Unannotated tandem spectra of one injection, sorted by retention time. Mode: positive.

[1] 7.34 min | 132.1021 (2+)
strong (>30%): 86.097
medium (5-30%): 115.039 132.102
weak (<5%): 114.056

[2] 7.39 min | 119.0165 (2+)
strong (>30%): 55.019
medium (5-30%): 119.016

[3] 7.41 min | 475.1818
strong (>30%): 249.085
medium (5-30%): 475.180

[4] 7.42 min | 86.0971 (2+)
strong (>30%): 86.097
medium (5-30%): 74.893 78.184 81.698
weak (<5%): 52.126 56.683 58.937 66.189 68.900 69.071 70.815 71.654 71.800 71.824 74.888 74.901 74.913 74.918 77.844 77.945 78.068 78.131 78.146 78.150 78.162 78.230 81.674 82.272 89.285 93.793 96.230 96.364 98.424 103.407

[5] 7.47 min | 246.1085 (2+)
strong (>30%): 114.067
medium (5-30%): 228.134 246.109

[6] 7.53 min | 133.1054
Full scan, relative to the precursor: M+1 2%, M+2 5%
strong (>30%): 87.100
medium (5-30%): 86.097 133.106

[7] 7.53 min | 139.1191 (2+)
strong (>30%): 92.111
medium (5-30%): 55.019 73.029 81.045 122.072 139.118

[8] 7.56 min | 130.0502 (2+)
strong (>30%): 84.045
medium (5-30%): 56.050 130.050

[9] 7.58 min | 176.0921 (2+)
strong (>30%): 98.060 116.071 129.105 158.081
medium (5-30%): 55.019 56.050 70.066 112.076 130.087 134.081 176.092
weak (<5%): 71.050 84.081

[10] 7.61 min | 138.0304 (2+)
strong (>30%): 55.019 56.022 65.007 73.029 74.032 82.053 91.108 91.114 120.020
medium (5-30%): 64.417 66.010 70.330 77.810 77.947 78.229 78.342 78.403 78.432 81.672 81.677 81.860 85.425 85.697 89.570 89.660 94.097 100.565 107.880 108.851 111.495 121.237 121.789

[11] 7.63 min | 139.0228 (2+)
strong (>30%): 92.111
medium (5-30%): 55.019 73.029
weak (<5%): 81.046

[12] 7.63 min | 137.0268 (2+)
strong (>30%): 55.019 65.006 73.029 119.016
medium (5-30%): 110.035

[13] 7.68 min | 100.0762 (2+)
strong (>30%): 100.076
medium (5-30%): 56.050
weak (<5%): 55.055 71.314 72.082 77.688 77.713 77.752 77.765 77.781 77.799 77.866 81.226 82.066 83.086 85.096 85.236 86.365 89.220 93.235 96.229 107.885

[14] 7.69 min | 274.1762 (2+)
strong (>30%): 145.134 211.144 274.176
medium (5-30%): 69.071 84.045 84.081 86.097 96.045 128.107 257.150
weak (<5%): 256.165

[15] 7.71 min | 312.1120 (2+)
strong (>30%): 88.040 162.058 276.090 294.100 312.111
medium (5-30%): 61.011 133.032 150.059

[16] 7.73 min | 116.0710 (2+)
strong (>30%): 70.066 116.071

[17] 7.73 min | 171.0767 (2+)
strong (>30%): 84.045 130.050
medium (5-30%): 112.112
weak (<5%): 56.050 86.097 125.107

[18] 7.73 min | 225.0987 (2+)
strong (>30%): 225.098
medium (5-30%): 81.045 82.053 110.072 167.093 179.093 195.088 197.104 207.087
weak (<5%): 60.045 81.051 83.061 93.045 95.061 99.056 122.071 134.071 150.066 152.082 166.061 180.077 208.072

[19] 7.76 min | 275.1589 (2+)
strong (>30%): 229.155 275.156
medium (5-30%): 68.050 69.071 84.045 84.081 86.097 87.100 96.045 110.072 114.055 128.107 145.133 146.138 198.112 211.144 212.147 215.139 257.149 258.153
weak (<5%): 83.061 124.113 129.111 142.050 152.107 169.134

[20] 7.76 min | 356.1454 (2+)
strong (>30%): 227.103
medium (5-30%): 70.066 84.045 116.071
weak (<5%): 209.092

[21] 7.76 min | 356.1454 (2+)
strong (>30%): 227.103
medium (5-30%): 70.066 84.045 116.071 209.092

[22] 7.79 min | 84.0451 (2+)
strong (>30%): 56.050 84.045
weak (<5%): 78.024

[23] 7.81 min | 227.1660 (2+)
strong (>30%): 70.066 84.045 116.071
medium (5-30%): 181.097 209.092

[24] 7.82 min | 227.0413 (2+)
strong (>30%): 70.066 84.045 116.071
medium (5-30%): 56.050 181.097 209.092

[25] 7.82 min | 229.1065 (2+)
strong (>30%): 70.066 84.045 116.071 117.074 118.075 171.149 229.109
medium (5-30%): 56.050 71.069 72.073 85.048 86.049 86.097 112.113 181.098 183.104 211.096
weak (<5%): 142.086

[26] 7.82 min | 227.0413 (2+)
strong (>30%): 70.066 84.045 116.071
medium (5-30%): 56.050 181.097 209.092

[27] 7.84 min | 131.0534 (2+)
strong (>30%): 85.048
medium (5-30%): 84.045 131.054

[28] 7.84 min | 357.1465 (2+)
strong (>30%): 70.066 84.045 227.103 228.106
medium (5-30%): 71.069 85.048 116.071 117.074 210.096
weak (<5%): 209.092

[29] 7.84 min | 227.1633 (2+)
strong (>30%): 70.066 84.045 116.071
medium (5-30%): 56.050 181.097 209.092

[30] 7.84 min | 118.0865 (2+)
strong (>30%): 118.087
medium (5-30%): 58.066 59.074
weak (<5%): 72.082

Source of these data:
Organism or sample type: Homo sapiens
MS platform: Thermo Q Exactive HF hybrid Orbitrap
Study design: Global polar stool metabolomics in children at high risk of peanut allergy, comparing those who developed peanut allergy with those who stayed tolerant. Stool was sampled in infancy and again in mid-childhood from the same children.
Time: infancy
Material: feces
Clinical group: not peanut allergic (tolerant)
This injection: allergic infant: Tolerant infant; chromatography: HILIC; SeQuant ZIC-pHILIC (150 x 2.1 mm,5um)
Study: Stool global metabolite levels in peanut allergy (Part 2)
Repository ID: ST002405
